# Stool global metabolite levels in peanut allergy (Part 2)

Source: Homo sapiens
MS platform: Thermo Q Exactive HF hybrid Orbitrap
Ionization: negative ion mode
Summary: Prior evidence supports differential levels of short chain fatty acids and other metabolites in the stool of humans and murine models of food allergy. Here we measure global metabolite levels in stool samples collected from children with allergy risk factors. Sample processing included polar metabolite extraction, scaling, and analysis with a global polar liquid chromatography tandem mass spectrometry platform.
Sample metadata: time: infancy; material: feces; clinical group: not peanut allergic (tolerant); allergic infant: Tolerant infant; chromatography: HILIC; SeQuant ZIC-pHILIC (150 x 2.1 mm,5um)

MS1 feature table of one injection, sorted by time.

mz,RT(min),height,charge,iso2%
117.0548,8.03,1.5e5,-,-
159.0529,8.03,1.3e5,-,-
163.2083,8.03,1.1e5,-,-
70.6900,8.03,8.0e4,-,-
107.8705,8.03,7.9e4,-,-
96.2167,8.03,7.2e4,-,-
77.9357,8.03,6.8e4,-,-
77.7430,8.03,4.8e4,-,-
77.4491,8.03,4.3e4,-,-
81.0329,8.03,4.1e4,-,-
77.4063,8.03,3.8e4,-,-
199.0970,8.06,3.0e5,-,-
128.0458,8.06,1.8e5,-,-
101.0234,8.06,1.7e5,-,-
535.1616,8.06,1.5e5,-,-
77.9376,8.06,1.4e5,-,-
162.4134,8.06,1.1e5,-,-
152.0344,8.06,8.2e4,-,-
77.7318,8.06,4.6e4,-,-
77.6817,8.06,4.6e4,-,-
163.5166,8.08,2.3e5,-,-
162.6063,8.08,2.1e5,-,-
157.1229,8.08,1.9e5,-,-
351.1409,8.08,1.8e5,-,-
144.0784,8.08,1.6e5,-,-
77.7549,8.08,7.1e4,-,-
77.8111,8.08,7.0e4,-,-
121.7784,8.08,6.8e4,-,-
77.8005,8.08,5.3e4,-,-
77.7777,8.08,4.9e4,-,-
329.1451,8.11,2.2e5,-,-
264.0876,8.11,1.9e5,-,-
143.0706,8.11,1.8e5,-,-
308.0989,8.11,1.5e5,-,-
139.0062,8.11,3.6e4,-,-
71.0127,8.13,1.8e5,-,-
70.6955,8.13,3.7e4,-,-
336.1351,8.17,1.7e5,-,-
113.0347,8.17,1.5e5,-,-
146.0533,8.17,1.0e5,-,-
